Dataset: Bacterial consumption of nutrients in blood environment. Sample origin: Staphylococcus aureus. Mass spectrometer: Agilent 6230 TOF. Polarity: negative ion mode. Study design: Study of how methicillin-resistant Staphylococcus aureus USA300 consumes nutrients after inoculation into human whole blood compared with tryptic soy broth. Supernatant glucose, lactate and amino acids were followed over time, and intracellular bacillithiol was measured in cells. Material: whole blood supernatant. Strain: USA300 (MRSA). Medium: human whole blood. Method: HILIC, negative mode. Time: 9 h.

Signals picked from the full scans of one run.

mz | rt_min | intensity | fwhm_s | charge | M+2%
543.128 | 2.97 | 7.4e3 | 47 | - | -
380.254 | 2.97 | 6.9e3 | 9 | - | -
174.975 | 2.97 | 6.5e3 | 17 | - | -
190.023 | 2.97 | 6.2e3 | 9 | - | -
326.049 | 2.97 | 6.0e3 | 9 | - | -
107.992 | 2.99 | 2.3e4 | 93 | - | -
336.886 | 2.99 | 1.6e4 | 45 | - | -
674.780 | 2.99 | 1.2e4 | 32 | - | -
441.105 | 2.99 | 9.7e3 | 20 | - | -
218.965 | 2.99 | 7.8e3 | 22 | - | -
236.091 | 2.99 | 7.0e3 | 39 | - | -
164.007 | 2.99 | 6.9e3 | 24 | - | -
519.252 | 2.99 | 6.5e3 | 9 | - | -
526.264 | 2.99 | 6.5e3 | 10 | - | -
250.057 | 3.00 | 1.3e4 | 18 | - | -
248.039 | 3.00 | 8.1e3 | 39 | - | -
252.058 | 3.00 | 6.6e3 | 7 | - | -
208.018 | 3.00 | 6.3e3 | 39 | - | -
578.285 | 3.02 | 2.8e4 | 12 | 1 | -
434.863 | 3.02 | 2.2e4 | 35 | - | -
598.253 | 3.02 | 1.8e4 | 11 | - | -
84.976 | 3.02 | 9.1e3 | 84 | - | -
178.937 | 3.02 | 8.3e3 | 28 | - | -
201.043 | 3.02 | 8.1e3 | 8 | - | -
251.069 | 3.02 | 7.8e3 | 16 | - | -
540.261 | 3.02 | 6.4e3 | 15 | - | -
698.249 | 3.02 | 6.0e3 | 9 | - | -
197.021 | 3.02 | 6.0e3 | 10 | - | -
794.737 | 3.02 | 6.0e3 | 24 | - | -
62.987 | 3.04 | 2.5e4 | 96 | - | -
554.821 | 3.04 | 1.9e4 | 33 | - | -
500.276 | 3.04 | 1.8e4 | 11 | 1 | -
599.267 | 3.04 | 6.5e3 | 12 | - | -
493.213 | 3.04 | 6.5e3 | 15 | - | -
351.068 | 3.04 | 6.2e3 | 6 | - | -
1025.668 | 3.05 | 1.8e4 | 40 | 1 | 46
505.245 | 3.05 | 1.6e4 | 13 | 1 | -
264.942 | 3.05 | 1.4e4 | 22 | - | -
600.271 | 3.05 | 8.0e3 | 13 | - | -
601.269 | 3.05 | 8.0e3 | 12 | - | -
